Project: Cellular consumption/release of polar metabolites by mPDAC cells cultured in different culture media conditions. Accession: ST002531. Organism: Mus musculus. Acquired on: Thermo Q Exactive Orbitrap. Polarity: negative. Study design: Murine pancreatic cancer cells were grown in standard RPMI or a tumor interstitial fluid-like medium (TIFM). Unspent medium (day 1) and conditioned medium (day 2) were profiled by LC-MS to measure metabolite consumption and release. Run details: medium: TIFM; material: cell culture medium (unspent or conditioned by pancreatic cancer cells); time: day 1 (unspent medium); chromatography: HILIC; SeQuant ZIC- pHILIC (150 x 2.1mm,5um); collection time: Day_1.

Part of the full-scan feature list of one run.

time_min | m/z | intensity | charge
9.08 | 865.173 | 8.3e4 | -
9.08 | 434.896 | 7.3e4 | -
9.08 | 118.953 | 7.2e4 | -
9.08 | 335.905 | 5.9e4 | -
9.08 | 236.930 | 5.3e4 | -
9.08 | 94.774 | 5.0e4 | -
9.08 | 76.960 | 5.0e4 | -
9.08 | 237.872 | 4.7e4 | -
9.08 | 436.949 | 4.1e4 | -
9.08 | 86.409 | 3.5e4 | -
9.08 | 78.766 | 3.3e4 | -
9.10 | 117.020 | 2.2e5 | -
9.10 | 254.941 | 1.5e5 | -
9.10 | 96.945 | 1.4e5 | -
9.10 | 98.957 | 1.2e5 | -
9.10 | 85.013 | 1.0e5 | -
9.10 | 220.015 | 8.6e4 | -
9.10 | 334.915 | 8.4e4 | -
9.10 | 74.962 | 8.3e4 | -
9.10 | 253.944 | 7.8e4 | -
9.10 | 159.068 | 5.3e4 | -
9.10 | 395.753 | 4.7e4 | -
9.10 | 78.090 | 3.1e4 | -
9.12 | 258.923 | 2.5e5 | -
9.12 | 96.984 | 2.1e5 | -
9.12 | 96.957 | 2.1e5 | -
9.12 | 132.887 | 1.9e5 | -
9.12 | 74.941 | 1.9e5 | -
9.12 | 234.933 | 1.5e5 | -
9.12 | 136.864 | 1.2e5 | -
9.12 | 251.947 | 1.0e5 | -
9.12 | 197.960 | 9.3e4 | -
9.12 | 121.984 | 9.1e4 | -
9.12 | 275.937 | 8.2e4 | -
9.12 | 668.031 | 7.7e4 | -
9.12 | 115.004 | 7.0e4 | -
9.12 | 261.000 | 6.3e4 | -
9.12 | 184.704 | 6.1e4 | -
9.12 | 197.527 | 5.9e4 | -
9.12 | 232.613 | 5.7e4 | -
9.12 | 245.160 | 5.5e4 | -
9.12 | 199.955 | 4.6e4 | -
9.12 | 157.909 | 4.3e4 | -
9.12 | 82.636 | 3.4e4 | -
9.12 | 74.843 | 3.3e4 | -
9.14 | 119.987 | 2.3e5 | -
9.14 | 134.866 | 2.3e5 | -
9.14 | 276.934 | 2.2e5 | -
9.14 | 210.844 | 1.2e5 | -
9.14 | 160.843 | 1.2e5 | -
9.14 | 121.034 | 9.4e4 | -
9.14 | 208.847 | 7.9e4 | -
9.14 | 164.985 | 6.0e4 | -
9.14 | 168.752 | 5.4e4 | -
9.14 | 85.250 | 4.3e4 | -
9.14 | 85.189 | 4.1e4 | -
9.14 | 71.795 | 3.8e4 | -
9.14 | 90.447 | 3.7e4 | -
9.14 | 81.552 | 3.7e4 | -
9.16 | 150.032 | 2.1e5 | -
9.16 | 152.885 | 1.5e5 | -
9.16 | 268.803 | 1.3e5 | -
9.16 | 162.840 | 1.3e5 | -
9.16 | 315.908 | 8.5e4 | -
9.16 | 270.800 | 7.4e4 | -
9.16 | 411.495 | 6.2e4 | -
9.16 | 384.525 | 5.7e4 | -
9.16 | 221.008 | 5.6e4 | -
9.16 | 165.602 | 5.5e4 | -
9.16 | 73.602 | 3.6e4 | -
9.16 | 74.227 | 3.1e4 | -
9.18 | 88.005 | 8.8e4 | -
9.18 | 523.381 | 8.8e4 | -
9.18 | 753.666 | 8.2e4 | -
9.18 | 159.440 | 8.0e4 | -
9.18 | 469.740 | 6.0e4 | -
9.18 | 250.851 | 6.0e4 | -
9.18 | 136.086 | 5.9e4 | -
9.18 | 162.539 | 5.8e4 | -
9.18 | 109.795 | 5.7e4 | -
9.18 | 360.118 | 5.4e4 | -
9.18 | 104.413 | 5.3e4 | -
9.18 | 211.733 | 5.2e4 | -
9.18 | 227.528 | 4.9e4 | -
9.18 | 320.560 | 4.7e4 | -
9.18 | 146.693 | 4.6e4 | -
9.18 | 138.015 | 4.5e4 | -
9.18 | 97.521 | 4.4e4 | -
9.18 | 541.275 | 4.3e4 | -
9.18 | 173.091 | 4.0e4 | -
9.18 | 79.106 | 3.9e4 | -
9.20 | 96.983 | 2.4e5 | -
9.20 | 98.960 | 1.1e5 | -
9.20 | 325.029 | 1.1e5 | -
9.20 | 396.987 | 1.1e5 | -
9.20 | 865.183 | 9.7e4 | -
9.20 | 269.129 | 7.0e4 | -
9.20 | 294.403 | 6.6e4 | -
9.20 | 98.953 | 6.3e4 | -
9.20 | 436.952 | 6.0e4 | -
9.20 | 192.245 | 5.7e4 | -
9.20 | 205.875 | 5.4e4 | -
9.20 | 115.603 | 5.3e4 | -
9.20 | 152.924 | 5.1e4 | -
9.20 | 123.990 | 4.7e4 | -
9.20 | 506.351 | 4.7e4 | -
9.20 | 85.193 | 4.1e4 | -
9.20 | 86.022 | 4.0e4 | -
9.20 | 176.458 | 4.0e4 | -
9.20 | 74.214 | 3.5e4 | -
9.20 | 85.196 | 3.3e4 | -
9.20 | 85.186 | 3.0e4 | -
9.22 | 76.971 | 2.6e5 | -
9.22 | 135.069 | 2.5e5 | -
9.22 | 98.977 | 1.9e5 | -
9.22 | 159.497 | 1.6e5 | -
9.22 | 282.036 | 1.3e5 | -
9.22 | 166.027 | 1.2e5 | -
9.22 | 637.987 | 9.3e4 | -
9.22 | 216.296 | 6.7e4 | -
9.22 | 98.980 | 6.6e4 | -
9.22 | 137.893 | 6.5e4 | -
9.22 | 128.692 | 6.2e4 | -
9.22 | 668.114 | 6.0e4 | -
9.22 | 92.471 | 5.9e4 | -
9.22 | 271.320 | 5.8e4 | -
9.22 | 149.317 | 5.6e4 | -
9.22 | 256.744 | 5.5e4 | -
9.22 | 90.031 | 5.4e4 | -
9.22 | 81.197 | 4.4e4 | -
9.22 | 72.690 | 4.2e4 | -
9.22 | 74.844 | 4.0e4 | -
9.22 | 70.628 | 3.7e4 | -
9.22 | 83.742 | 3.6e4 | -
9.24 | 318.013 | 2.5e5 | -
9.24 | 258.984 | 2.0e5 | -
9.24 | 222.049 | 1.5e5 | -
9.24 | 135.896 | 1.5e5 | -
9.24 | 150.891 | 1.4e5 | -
9.24 | 168.838 | 1.3e5 | -
9.24 | 252.103 | 1.2e5 | -
9.24 | 159.558 | 7.7e4 | -
9.24 | 350.360 | 7.0e4 | -
9.24 | 384.520 | 5.5e4 | -
9.24 | 119.313 | 5.3e4 | -
9.24 | 132.901 | 4.8e4 | -
9.24 | 264.922 | 4.6e4 | -
9.24 | 119.947 | 4.4e4 | -
9.24 | 89.206 | 4.4e4 | -
9.24 | 191.021 | 4.0e4 | -
9.24 | 85.209 | 3.4e4 | -
9.26 | 395.100 | 2.0e5 | -
9.26 | 170.835 | 1.9e5 | -
9.26 | 96.985 | 1.4e5 | -
9.26 | 172.832 | 1.1e5 | -
9.26 | 397.096 | 8.4e4 | -
9.26 | 159.556 | 6.3e4 | -
9.26 | 158.589 | 5.0e4 | -
9.26 | 206.056 | 3.2e4 | -
9.28 | 260.982 | 2.0e5 | -
9.28 | 74.025 | 1.8e5 | -
9.28 | 295.009 | 1.3e5 | -
9.28 | 184.063 | 7.1e4 | -
9.28 | 201.804 | 6.9e4 | -
9.28 | 215.069 | 6.8e4 | -
9.28 | 113.000 | 6.6e4 | -
9.28 | 78.919 | 5.0e4 | -
9.28 | 138.021 | 5.0e4 | -
9.28 | 294.402 | 4.6e4 | -
9.28 | 823.960 | 4.4e4 | -
9.28 | 586.759 | 4.4e4 | -
9.28 | 115.960 | 3.8e4 | -
9.28 | 94.782 | 3.4e4 | -
9.30 | 223.059 | 6.6e4 | -
9.30 | 152.888 | 5.0e4 | -
9.30 | 221.066 | 4.8e4 | -
9.30 | 140.073 | 4.0e4 | -
9.30 | 85.191 | 2.9e4 | -
9.32 | 94.977 | 8.4e4 | -
9.32 | 212.023 | 8.3e4 | -
9.32 | 423.932 | 7.4e4 | -
9.32 | 116.973 | 4.5e4 | -
9.34 | 135.032 | 8.9e4 | -
9.34 | 423.940 | 7.5e4 | -
9.34 | 401.120 | 5.9e4 | -
9.34 | 176.011 | 5.8e4 | -
9.34 | 130.088 | 4.5e4 | -
9.34 | 117.436 | 2.0e4 | -
9.36 | 74.025 | 2.0e5 | -
9.36 | 182.086 | 1.6e5 | -
9.36 | 190.041 | 9.1e4 | -
9.36 | 340.992 | 4.7e4 | -
9.36 | 119.049 | 3.6e4 | -
9.36 | 167.001 | 2.6e4 | -
9.36 | 116.026 | 2.6e4 | -
9.36 | 798.563 | 2.5e4 | -
9.38 | 242.069 | 1.1e5 | -
9.38 | 159.502 | 5.6e4 | -
9.38 | 215.075 | 5.2e4 | -
9.38 | 306.103 | 4.6e4 | -
